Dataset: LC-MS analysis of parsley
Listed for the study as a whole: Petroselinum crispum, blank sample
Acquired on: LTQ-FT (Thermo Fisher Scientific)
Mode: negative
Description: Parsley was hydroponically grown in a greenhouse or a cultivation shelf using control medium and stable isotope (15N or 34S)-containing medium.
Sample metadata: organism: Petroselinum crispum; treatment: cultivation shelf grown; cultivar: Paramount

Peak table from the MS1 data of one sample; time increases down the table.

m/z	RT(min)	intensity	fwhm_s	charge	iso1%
518.4670	53.88	1.8e4	19	-	-
846.0774	53.88	1.7e4	17	-	-
839.1757	53.88	1.7e4	19	-	-
1217.4659	53.88	1.6e4	12	1	64
966.1304	53.88	1.5e4	17	-	-
561.6381	53.88	1.4e4	14	-	-
359.7338	53.88	1.3e4	21	-	-
539.5984	53.88	1.3e4	14	-	-
615.7945	53.88	1.3e4	19	-	-
450.5069	53.88	1.3e4	14	-	-
961.3840	53.91	4.7e4	10	2	80
579.2296	53.91	4.7e4	17	1	31
582.2491	53.91	2.7e4	17	1	36
679.3020	53.95	4.9e4	12	1	40
875.2772	53.95	3.2e4	17	1	53
688.1820	53.95	1.7e4	17	2	67
707.3495	53.98	5.9e4	13	1	34
935.2986	53.98	2.6e4	34	1	47
761.2299	53.98	1.9e4	15	1	35
772.2973	54.05	1.8e4	15	1	44
847.2827	54.05	1.8e4	18	1	47
781.3077	54.05	1.3e4	27	1	43
555.2446	54.09	3.8e4	16	1	29
571.2398	54.09	1.7e4	13	1	21
561.2376	54.09	1.7e4	16	-	-
771.3805	54.09	1.6e4	18	1	43
1087.5351	54.13	1.8e4	11	1	54
699.2652	54.17	2.1e4	16	1	36
669.2188	54.17	1.8e4	19	1	32
837.2612	54.21	6.3e4	17	1	51
577.2867	54.21	2.6e4	19	1	32
649.2707	54.25	6.5e4	15	1	28
663.1562	54.29	2.0e4	15	1	33
619.1876	54.29	1.7e4	15	1	26
499.2184	54.29	1.5e4	15	1	19
701.2808	54.37	1.3e4	31	1	41
676.3015	54.45	2.7e4	14	1	31
325.0750	54.49	1.8e4	29	-	-
861.2608	54.53	6.4e4	16	1	53
673.3561	54.53	1.6e4	14	1	31
710.3075	54.53	1.5e4	14	1	33
1115.3775	54.57	2.1e4	26	1	59
865.2925	54.61	2.2e4	36	1	57
772.2964	54.65	5.4e4	14	1	36
412.1070	54.73	1.6e4	32	-	-
565.1715	54.77	3.4e4	17	1	29
580.2334	54.77	1.5e4	15	1	28
740.3178	54.77	1.3e4	30	1	36
812.2847	54.85	5.7e4	21	1	35
869.3062	54.85	5.6e4	42	1	44
520.2487	54.96	3.7e4	13	1	24
728.3175	54.96	2.2e4	20	1	40
855.3275	55.00	4.0e4	18	1	38
814.3008	55.00	2.8e4	37	1	37
919.3031	55.00	2.4e4	18	1	47
771.3124	55.00	1.4e4	13	1	35
1003.2516	55.11	6.9e4	16	1	51
603.2295	55.11	2.2e4	13	1	31
577.2867	55.18	1.5e4	18	1	30
1203.5463	55.18	1.3e4	14	1	68
708.2917	55.30	2.4e4	14	1	35
712.2753	55.30	1.9e4	16	1	28
601.2138	55.30	1.4e4	14	1	30
609.2664	55.34	1.8e4	22	1	38
671.3404	55.34	1.5e4	15	1	42
829.2190	55.38	4.1e4	17	1	39
901.3332	55.50	1.3e4	40	1	44
515.2874	55.54	3.5e4	15	1	27
1087.5337	55.54	2.0e4	12	1	52
706.2758	55.59	2.7e4	17	1	30
669.2186	55.63	1.7e4	20	1	33
648.2955	55.71	2.6e4	15	1	29
797.1938	55.71	1.7e4	15	1	37
736.2384	55.71	1.6e4	20	1	41
489.2704	55.83	2.0e4	17	1	28
487.2548	55.83	1.5e4	20	1	27
694.3119	55.96	3.2e4	17	1	34
683.2416	55.96	3.1e4	14	1	32
662.2859	56.03	2.7e4	26	1	34
582.2490	56.03	2.3e4	24	1	25
615.1717	56.11	5.6e4	21	1	30
641.2449	56.11	1.6e4	16	1	35
1088.0367	56.19	2.2e4	11	1	25
515.2874	56.23	4.3e4	17	1	22
651.1562	56.35	2.5e4	22	1	34
577.2866	56.39	1.8e4	20	1	37
720.2916	56.47	1.7e4	17	1	33
770.2806	56.55	3.3e4	79	-	-
772.2972	56.55	1.4e4	22	-	-
1067.3571	56.59	1.7e4	31	1	64
607.2146	56.68	1.3e4	51	1	32
955.9927	56.75	4.7e4	12	1	19
1084.5343	56.75	1.6e4	12	1	54
771.2503	56.78	5.2e4	15	1	38
756.2656	56.78	4.0e4	19	1	34
614.2751	56.89	1.3e4	28	1	39
671.3408	56.98	1.6e4	12	1	34
181.0713	56.98	1.5e4	145	1	9
694.3119	57.02	4.3e4	15	1	31
415.1794	57.02	3.1e4	22	1	22
